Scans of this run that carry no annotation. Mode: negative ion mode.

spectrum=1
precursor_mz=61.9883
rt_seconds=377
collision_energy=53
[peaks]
61.9883; 1.00
//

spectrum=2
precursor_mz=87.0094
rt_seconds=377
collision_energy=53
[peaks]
60.2511; 0.15
61.3585; 0.15
87.0091; 1.00
//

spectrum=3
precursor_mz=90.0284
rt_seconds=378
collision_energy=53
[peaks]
60.7397; 0.04
61.5692; 0.03
65.5555; 0.04
69.3982; 0.03
90.0285; 1.00
//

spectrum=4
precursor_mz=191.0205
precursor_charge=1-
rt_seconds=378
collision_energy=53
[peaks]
63.2177; 0.70
64.8811; 0.81
66.3061; 0.80
71.2194; 0.85
81.1008; 0.92
112.9199; 1.00
//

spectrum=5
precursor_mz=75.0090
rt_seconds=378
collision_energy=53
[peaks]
56.1468; 0.14
65.6125; 0.13
66.1493; 0.16
67.8720; 0.14
71.5494; 0.17
75.0089; 1.00
//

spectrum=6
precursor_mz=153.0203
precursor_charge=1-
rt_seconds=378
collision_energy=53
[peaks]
50.5020; 0.25
53.6526; 0.22
56.4270; 0.23
63.4344; 0.25
89.0246; 0.26
107.2859; 0.25
108.0228; 0.49
109.0309; 1.00
120.5152; 0.23
//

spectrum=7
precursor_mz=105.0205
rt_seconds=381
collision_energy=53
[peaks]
59.0137; 0.17
72.9933; 0.37
75.0090; 0.29
105.0207; 1.00
//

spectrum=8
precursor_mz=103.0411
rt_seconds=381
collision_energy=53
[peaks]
57.0344; 0.67
59.0137; 1.00
73.0298; 0.61
103.0413; 0.89
//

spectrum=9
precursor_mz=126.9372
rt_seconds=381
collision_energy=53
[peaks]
51.6344; 0.31
70.5086; 0.29
82.9464; 1.00
91.8347; 0.34
//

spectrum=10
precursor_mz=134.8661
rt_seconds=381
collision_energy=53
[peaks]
65.9380; 0.08
72.9839; 0.09
134.8666; 1.00
//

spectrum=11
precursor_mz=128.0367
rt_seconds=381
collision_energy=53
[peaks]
50.2608; 0.42
77.4457; 0.49
91.1571; 0.55
109.6155; 0.57
128.0365; 1.00
//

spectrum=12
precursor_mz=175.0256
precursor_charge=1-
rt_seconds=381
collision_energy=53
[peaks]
66.2304; 0.97
87.0096; 0.94
113.2775; 1.00
140.9383; 0.96
142.2051; 0.89
//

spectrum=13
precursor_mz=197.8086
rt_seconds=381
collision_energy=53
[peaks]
91.9718; 0.66
91.9766; 0.67
117.0725; 0.47
160.8441; 0.70
162.8400; 1.00
197.8092; 0.82
//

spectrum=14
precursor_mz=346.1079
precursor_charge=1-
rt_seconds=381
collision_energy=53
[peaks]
102.1029; 0.51
156.9775; 0.50
343.6790; 0.61
346.1085; 1.00
//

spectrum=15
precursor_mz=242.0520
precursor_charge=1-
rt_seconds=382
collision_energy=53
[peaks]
54.0694; 0.70
93.9119; 0.87
97.9322; 0.99
186.1672; 1.00
//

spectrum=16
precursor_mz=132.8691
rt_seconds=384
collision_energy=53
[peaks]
71.0139; 0.78
72.9934; 0.23
91.9733; 0.22
115.0052; 1.00
132.8696; 0.61
//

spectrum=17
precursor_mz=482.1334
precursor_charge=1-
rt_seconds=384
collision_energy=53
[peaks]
91.9742; 0.59
108.0231; 0.83
109.0308; 0.66
143.0529; 0.44
183.9345; 0.47
188.9872; 1.00
205.2028; 0.53
//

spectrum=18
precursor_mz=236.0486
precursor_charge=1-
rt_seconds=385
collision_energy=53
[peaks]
53.0530; 0.32
57.0869; 0.31
74.0165; 0.34
91.9741; 1.00
111.1263; 0.43
112.8406; 0.40
169.1498; 0.45
190.0593; 0.43
//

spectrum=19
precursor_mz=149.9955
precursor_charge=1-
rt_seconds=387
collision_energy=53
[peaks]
54.3147; 0.27
58.6990; 0.22
59.0137; 0.30
63.3979; 0.21
83.3987; 0.22
91.4378; 0.23
106.0059; 0.46
106.5548; 0.24
149.9958; 1.00
//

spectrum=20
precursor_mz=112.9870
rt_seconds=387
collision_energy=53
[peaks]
50.5543; 0.13
52.1943; 0.11
52.8633; 0.12
68.3681; 0.15
68.9958; 1.00
72.6870; 0.13
77.1672; 0.11
83.1460; 0.15
//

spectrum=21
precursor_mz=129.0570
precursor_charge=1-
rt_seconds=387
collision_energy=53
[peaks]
71.4230; 0.54
84.9438; 0.64
91.9760; 1.00
102.8880; 0.61
//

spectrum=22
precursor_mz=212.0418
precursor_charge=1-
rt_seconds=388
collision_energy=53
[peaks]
88.4544; 0.88
96.3520; 0.89
112.6216; 0.94
116.9516; 0.96
144.0059; 1.00
//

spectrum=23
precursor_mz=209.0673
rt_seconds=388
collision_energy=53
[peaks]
50.1333; 0.53
71.5233; 0.52
72.8088; 0.54
91.9753; 1.00
//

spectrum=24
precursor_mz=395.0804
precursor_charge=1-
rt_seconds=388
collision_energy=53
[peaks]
65.0691; 0.31
91.9744; 0.50
144.9149; 0.44
159.9300; 0.34
271.1334; 1.00
395.0807; 0.84
//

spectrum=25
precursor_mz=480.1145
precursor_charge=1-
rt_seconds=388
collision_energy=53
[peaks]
61.9883; 1.00
91.9762; 0.36
148.8537; 0.23
417.1195; 0.30
//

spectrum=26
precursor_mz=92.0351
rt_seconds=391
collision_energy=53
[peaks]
58.9252; 0.16
67.7170; 0.13
92.0354; 1.00
//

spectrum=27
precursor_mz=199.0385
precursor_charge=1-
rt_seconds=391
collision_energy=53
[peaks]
53.3124; 0.80
56.5593; 0.70
63.2692; 0.78
68.7271; 0.98
74.9702; 0.77
86.6276; 0.88
90.3045; 1.00
106.8530; 0.87
//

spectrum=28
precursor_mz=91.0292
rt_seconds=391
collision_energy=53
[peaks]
50.8920; 0.27
52.7613; 0.26
60.0454; 0.26
68.8416; 0.29
91.0294; 1.00
//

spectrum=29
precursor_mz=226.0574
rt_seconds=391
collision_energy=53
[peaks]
91.9753; 1.00
95.0502; 0.44
95.0748; 0.45
139.0238; 0.51
179.7805; 0.64
//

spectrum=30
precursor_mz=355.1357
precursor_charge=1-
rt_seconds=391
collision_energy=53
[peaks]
52.8147; 0.26
55.5064; 0.27
57.7778; 0.34
61.9883; 1.00
63.3310; 0.29
63.7043; 0.25
74.4904; 0.27
81.7817; 0.31
83.1823; 0.29
93.4409; 0.36
115.5200; 0.30
143.4665; 0.31
143.9565; 0.32
154.7351; 0.30
163.4994; 0.29
//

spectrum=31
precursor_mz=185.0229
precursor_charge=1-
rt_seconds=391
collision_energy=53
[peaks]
88.0909; 0.72
91.9741; 0.76
139.0500; 0.69
154.0076; 1.00
//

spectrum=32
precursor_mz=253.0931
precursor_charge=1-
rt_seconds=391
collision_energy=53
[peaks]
78.3186; 0.94
92.4469; 0.83
187.9203; 0.96
244.5453; 1.00
//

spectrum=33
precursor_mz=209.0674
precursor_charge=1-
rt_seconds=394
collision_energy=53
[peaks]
73.1910; 0.78
79.2452; 0.84
79.9579; 0.92
82.6847; 1.00
82.7179; 0.80
87.1691; 0.81
91.3233; 0.81
//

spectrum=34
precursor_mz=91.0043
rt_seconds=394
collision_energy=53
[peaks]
51.5231; 0.83
53.1819; 0.83
64.5479; 1.00
//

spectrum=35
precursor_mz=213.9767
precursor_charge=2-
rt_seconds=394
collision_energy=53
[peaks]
57.5300; 0.07
58.5274; 0.07
60.6252; 0.08
63.0240; 0.13
65.0035; 0.10
79.9577; 1.00
80.1574; 0.08
80.9919; 0.10
107.0156; 0.10
107.6301; 0.09
117.0361; 0.46
123.6026; 0.08
134.0205; 0.72
173.9986; 0.45
268.0375; 0.42
279.3993; 0.10
320.4924; 0.09
//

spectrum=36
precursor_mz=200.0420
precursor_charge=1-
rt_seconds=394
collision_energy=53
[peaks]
54.0962; 0.47
61.2616; 0.41
82.5533; 0.41
91.9767; 1.00
115.6659; 0.50
132.5719; 0.41
145.1136; 0.43
//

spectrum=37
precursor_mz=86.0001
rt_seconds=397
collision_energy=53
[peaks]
52.5213; 0.11
54.8805; 0.11
55.9617; 0.11
56.5084; 0.11
79.0648; 0.11
86.0003; 1.00
//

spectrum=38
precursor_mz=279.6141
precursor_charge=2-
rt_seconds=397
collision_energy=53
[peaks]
64.4755; 0.06
68.8883; 0.05
68.9497; 0.06
79.9576; 0.50
80.9655; 0.09
82.6823; 0.05
96.9610; 1.00
182.4602; 0.06
213.7468; 0.06
267.4252; 0.06
272.2218; 0.06
279.6138; 0.22
291.3718; 0.07
371.6503; 0.06
430.6032; 0.06
462.2678; 0.14
524.2536; 0.07
//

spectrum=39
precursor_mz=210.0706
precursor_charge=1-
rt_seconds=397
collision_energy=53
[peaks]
59.4875; 0.57
71.9163; 0.67
106.1895; 1.00
129.2302; 0.75
//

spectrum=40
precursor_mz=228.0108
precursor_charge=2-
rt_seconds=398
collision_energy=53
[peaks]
50.3575; 0.06
56.0980; 0.06
73.5891; 0.07
79.9577; 1.00
83.3763; 0.07
110.7951; 0.08
145.0306; 0.08
148.2869; 0.07
178.3067; 0.07
208.9122; 0.07
224.2023; 0.08
237.0534; 0.07
266.0600; 0.10
278.7208; 0.08
281.0817; 0.34
296.1055; 0.12
306.3281; 0.08
343.8148; 0.08
//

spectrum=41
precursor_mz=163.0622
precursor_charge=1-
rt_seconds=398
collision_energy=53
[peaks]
57.9550; 0.06
66.0097; 0.52
79.9577; 1.00
80.9656; 0.26
82.0104; 0.07
106.0298; 0.51
106.9819; 0.07
//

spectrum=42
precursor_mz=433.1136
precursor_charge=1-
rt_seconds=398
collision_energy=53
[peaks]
54.0728; 0.18
55.0034; 0.19
59.0137; 0.40
91.9746; 0.46
107.8870; 0.22
108.0236; 0.25
203.2131; 0.25
235.2199; 0.23
257.0829; 0.29
258.2150; 0.24
433.1148; 1.00
//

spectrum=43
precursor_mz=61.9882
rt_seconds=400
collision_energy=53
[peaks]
61.9883; 1.00
//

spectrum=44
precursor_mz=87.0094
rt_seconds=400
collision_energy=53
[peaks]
50.4734; 0.11
51.5543; 0.12
52.0568; 0.12
60.2821; 0.11
66.6594; 0.12
73.7490; 0.12
87.0094; 1.00
//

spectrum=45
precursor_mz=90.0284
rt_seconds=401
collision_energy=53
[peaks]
50.2724; 0.03
55.6316; 0.03
84.9835; 0.04
90.0285; 1.00
//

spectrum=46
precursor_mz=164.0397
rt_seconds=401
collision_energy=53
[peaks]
58.0384; 0.05
66.0095; 0.33
79.9577; 1.00
80.9656; 0.27
91.9739; 0.07
99.9497; 0.06
106.0624; 0.06
164.0397; 0.41
//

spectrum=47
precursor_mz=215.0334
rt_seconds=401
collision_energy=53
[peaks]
65.1642; 0.69
66.2537; 0.81
73.5678; 0.73
78.5976; 0.76
91.9745; 1.00
131.1960; 0.72
154.6982; 0.75
162.6595; 0.72
189.7054; 0.71
//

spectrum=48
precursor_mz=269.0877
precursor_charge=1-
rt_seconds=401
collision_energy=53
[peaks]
68.0353; 0.39
91.9758; 1.00
97.0913; 0.51
141.9796; 0.50
155.0776; 0.51
//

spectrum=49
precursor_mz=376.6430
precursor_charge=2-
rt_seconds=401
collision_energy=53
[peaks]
62.4272; 0.34
64.0006; 0.30
73.5181; 0.37
76.3338; 0.30
77.3498; 0.39
79.9575; 0.59
85.4061; 0.35
88.2973; 0.38
91.9730; 0.67
91.9780; 0.50
133.0306; 0.35
144.2399; 0.38
157.4217; 0.43
329.1535; 1.00
364.8874; 0.39
376.6456; 0.67
//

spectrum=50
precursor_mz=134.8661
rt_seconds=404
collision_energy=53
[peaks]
60.0379; 0.04
99.9267; 0.06
134.8669; 1.00
//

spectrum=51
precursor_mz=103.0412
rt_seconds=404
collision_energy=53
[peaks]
57.0344; 0.49
59.0137; 1.00
73.0297; 0.28
103.0413; 0.69
//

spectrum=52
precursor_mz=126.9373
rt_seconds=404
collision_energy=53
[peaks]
50.3319; 0.63
82.9467; 1.00
//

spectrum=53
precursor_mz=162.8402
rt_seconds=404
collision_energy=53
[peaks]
59.0136; 0.44
71.0140; 0.36
101.0257; 0.58
162.8407; 1.00
//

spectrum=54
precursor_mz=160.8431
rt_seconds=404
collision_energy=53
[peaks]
50.8445; 0.19
59.5794; 0.19
59.6981; 0.22
72.7500; 0.23
102.9362; 0.23
123.7640; 0.23
160.8434; 1.00
//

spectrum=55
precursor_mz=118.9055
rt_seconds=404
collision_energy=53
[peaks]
57.9638; 0.44
61.9513; 0.48
72.9932; 0.65
75.0091; 1.00
//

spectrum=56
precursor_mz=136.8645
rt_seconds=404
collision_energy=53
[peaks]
51.7447; 0.10
67.5212; 0.12
77.4116; 0.13
93.0353; 0.34
103.5349; 0.12
116.2956; 0.12
128.1528; 0.12
136.8640; 1.00
//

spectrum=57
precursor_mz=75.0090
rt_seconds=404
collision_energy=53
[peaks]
52.5574; 0.18
59.0744; 0.19
66.5844; 0.20
73.2085; 0.23
75.0091; 1.00
//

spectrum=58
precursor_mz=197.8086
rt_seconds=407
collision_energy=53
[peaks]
91.9738; 0.29
160.8437; 0.44
162.8401; 1.00
197.8094; 0.40
//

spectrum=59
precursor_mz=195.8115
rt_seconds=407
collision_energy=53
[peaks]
69.0507; 0.13
74.8995; 0.13
160.8434; 1.00
195.8118; 0.35
//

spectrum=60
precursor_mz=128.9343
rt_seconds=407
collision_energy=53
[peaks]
50.8339; 0.73
79.6934; 0.92
84.9439; 1.00
//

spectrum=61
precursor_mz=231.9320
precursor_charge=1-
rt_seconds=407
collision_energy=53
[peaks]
87.1190; 0.57
91.9752; 0.99
99.9267; 1.00
143.0047; 0.61
//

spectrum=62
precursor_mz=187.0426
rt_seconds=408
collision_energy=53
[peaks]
61.9882; 0.15
115.0225; 1.00
160.1253; 0.20
187.0431; 0.87
//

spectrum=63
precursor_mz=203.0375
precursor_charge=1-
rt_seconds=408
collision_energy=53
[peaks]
54.8929; 0.23
60.0289; 0.24
91.9757; 0.31
115.0221; 1.00
170.0962; 0.31
203.0379; 0.87
//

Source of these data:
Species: Rattus norvegicus
Instrument: Thermo Q Exactive Orbitrap
Study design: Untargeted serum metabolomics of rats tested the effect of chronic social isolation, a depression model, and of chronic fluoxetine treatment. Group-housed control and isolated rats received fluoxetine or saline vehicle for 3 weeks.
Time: 3 weeks treatment
Material: serum
Health: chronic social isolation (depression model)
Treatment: vehicle (saline)
This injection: group: Chronic social isolation
Study: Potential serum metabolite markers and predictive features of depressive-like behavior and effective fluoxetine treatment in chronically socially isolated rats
